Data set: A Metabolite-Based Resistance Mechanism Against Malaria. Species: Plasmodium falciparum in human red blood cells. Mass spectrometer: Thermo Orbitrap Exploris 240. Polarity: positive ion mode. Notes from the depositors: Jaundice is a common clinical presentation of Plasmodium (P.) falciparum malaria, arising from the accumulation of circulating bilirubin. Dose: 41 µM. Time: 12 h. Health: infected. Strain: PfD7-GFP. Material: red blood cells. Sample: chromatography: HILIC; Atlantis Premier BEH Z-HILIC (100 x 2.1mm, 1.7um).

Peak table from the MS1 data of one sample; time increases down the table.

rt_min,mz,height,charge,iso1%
16.44,845.8863,2.7e5,-,-
16.44,798.8934,2.7e5,-,-
16.44,793.1554,2.6e5,-,-
16.44,799.7872,2.3e5,-,-
16.44,847.0522,2.0e5,-,-
16.44,74.0599,1.6e5,-,-
16.46,838.8312,5.6e5,-,-
16.46,844.3290,5.1e5,-,-
16.46,794.7353,4.2e5,-,-
16.46,721.0968,4.2e5,3,103
16.46,885.4654,2.9e5,-,-
16.46,839.8868,2.8e5,-,-
16.46,796.5789,2.3e5,-,-
16.46,890.2335,1.8e5,-,-
16.46,845.9954,1.7e5,-,-
16.46,836.8879,1.5e5,-,-
16.47,721.5262,4.3e5,-,-
16.47,858.2260,3.0e5,-,-
16.47,794.5242,3.0e5,-,-
16.47,797.7368,2.9e5,-,-
16.47,838.3307,2.8e5,-,-
16.47,802.2608,2.3e5,-,-
16.47,893.7021,2.3e5,-,-
16.47,798.7898,2.3e5,-,-
16.47,885.7428,2.1e5,-,-
16.47,795.6316,1.8e5,-,-
16.47,93.5068,1.3e5,-,-
16.49,843.2752,4.0e5,-,-
16.49,754.9995,2.1e5,2,93
16.49,757.9006,1.4e5,-,-
16.50,888.1144,4.4e5,-,-
16.50,846.9407,4.0e5,-,-
16.50,756.5002,3.3e5,-,-
16.50,843.2201,3.3e5,-,-
16.50,846.7177,2.7e5,-,-
16.50,896.9978,2.5e5,-,-
16.50,794.2067,2.3e5,-,-
16.50,858.1143,2.0e5,-,-
16.50,886.5843,2.0e5,-,-
16.52,844.2176,3.9e5,-,-
